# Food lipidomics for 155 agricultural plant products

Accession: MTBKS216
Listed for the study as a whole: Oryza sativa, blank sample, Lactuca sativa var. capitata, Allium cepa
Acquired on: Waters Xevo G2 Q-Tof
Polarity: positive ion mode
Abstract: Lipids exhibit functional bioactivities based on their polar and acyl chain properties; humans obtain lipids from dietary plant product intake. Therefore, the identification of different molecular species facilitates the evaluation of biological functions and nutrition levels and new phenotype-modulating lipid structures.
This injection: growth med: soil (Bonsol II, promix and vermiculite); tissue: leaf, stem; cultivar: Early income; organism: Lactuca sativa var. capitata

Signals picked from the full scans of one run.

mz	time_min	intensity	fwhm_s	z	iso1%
902.783	7.38	1.2e3	6	-	-
609.613	7.38	9.0e2	4	-	-
1132.882	7.38	5.0e2	4	-	-
1039.845	7.38	3.3e2	4	-	-
580.576	7.40	1.4e3	5	-	-
579.587	7.41	1.5e3	6	-	-
691.518	7.41	7.5e2	14	-	-
902.765	7.41	6.9e2	6	-	-
643.413	7.41	6.2e2	5	-	-
591.600	7.41	5.9e2	6	-	-
1022.861	7.41	5.2e2	3	-	-
899.710	7.41	4.7e2	4	-	-
903.757	7.41	4.3e2	6	-	-
900.735	7.41	3.4e2	9	-	-
920.765	7.42	1.5e3	7	-	-
894.548	7.42	1.0e3	18	-	-
936.804	7.42	8.6e2	6	-	-
966.791	7.42	4.6e2	5	-	-
651.412	7.42	4.5e2	4	-	-
713.494	7.42	4.3e2	10	-	-
561.564	7.44	8.7e2	6	-	-
759.561	7.44	7.7e2	7	-	-
1024.828	7.44	7.4e2	5	-	-
796.735	7.44	5.5e2	4	-	-
831.712	7.44	4.6e2	6	-	-
922.766	7.44	4.3e2	4	-	-
391.286	7.45	1.2e3	26	-	-
873.593	7.45	9.5e2	12	-	-
457.380	7.45	8.4e2	8	-	-
894.540	7.45	7.1e2	7	1	61
962.787	7.45	7.0e2	7	1	63
1467.029	7.45	6.7e2	8	1	89
715.522	7.45	6.6e2	8	-	-
547.540	7.45	6.5e2	6	-	-
540.454	7.45	6.3e2	9	-	-
780.565	7.45	6.0e2	4	-	-
907.751	7.45	5.6e2	4	-	-
409.381	7.45	4.7e2	15	-	-
1022.831	7.45	4.7e2	9	-	-
783.574	7.45	4.4e2	6	-	-
844.612	7.45	4.2e2	8	-	-
392.340	7.45	3.9e2	7	-	-
719.474	7.45	3.8e2	5	-	-
410.385	7.45	3.6e2	5	-	-
599.502	7.45	3.5e2	11	-	-
948.797	7.45	3.0e2	9	-	-
188.960	7.47	1.3e3	12	-	-
691.509	7.47	5.9e2	6	-	-
896.770	7.47	5.6e2	6	-	-
129.105	7.47	5.1e2	5	-	-
673.471	7.47	4.1e2	10	-	-
906.751	7.47	3.9e2	9	-	-
895.540	7.47	3.8e2	15	-	-
697.483	7.47	3.8e2	5	-	-
635.636	7.47	3.6e2	8	-	-
169.126	7.47	3.2e2	9	-	-
1038.840	7.47	3.1e2	8	-	-
167.037	7.47	3.1e2	9	-	-
534.426	7.48	1.3e3	9	-	-
445.382	7.48	8.5e2	6	-	-
579.428	7.48	7.2e2	5	-	-
595.489	7.48	5.6e2	5	-	-
643.330	7.48	5.3e2	7	-	-
630.589	7.48	4.5e2	8	-	-
409.373	7.48	4.2e2	9	-	-
704.632	7.50	1.3e3	8	-	-
854.722	7.50	1.2e3	5	1	82
712.490	7.50	1.2e3	6	-	-
645.342	7.50	7.0e2	6	-	-
647.634	7.50	4.8e2	8	-	-
922.779	7.50	3.2e2	5	-	-
830.700	7.52	1.4e3	7	-	-
629.594	7.52	1.1e3	4	-	-
873.581	7.52	9.7e2	8	-	-
893.545	7.52	8.6e2	10	-	-
705.655	7.52	7.9e2	6	-	-
745.603	7.52	5.3e2	8	-	-
882.760	7.52	4.3e2	4	-	-
643.341	7.52	3.1e2	8	-	-
682.671	7.53	1.4e3	8	-	-
881.740	7.53	8.4e2	6	-	-
782.644	7.53	7.9e2	7	-	-
780.561	7.53	7.5e2	4	1	39
759.572	7.53	6.9e2	12	-	-
397.385	7.53	5.8e2	7	-	-
485.390	7.53	4.4e2	4	-	-
544.486	7.53	4.1e2	4	-	-
747.629	7.53	3.2e2	6	-	-
943.822	7.54	1.1e3	4	-	-
606.611	7.54	8.9e2	6	-	-
695.459	7.54	7.9e2	8	-	-
589.586	7.54	7.8e2	7	-	-
169.134	7.54	7.5e2	9	-	-
760.582	7.54	7.3e2	19	-	-
575.508	7.54	6.6e2	8	-	-
786.614	7.54	4.5e2	3	-	-
1469.054	7.54	4.1e2	9	-	-
859.693	7.55	9.6e2	5	-	-
1465.012	7.55	5.2e2	6	1	60
902.038	7.55	4.3e2	9	2	87
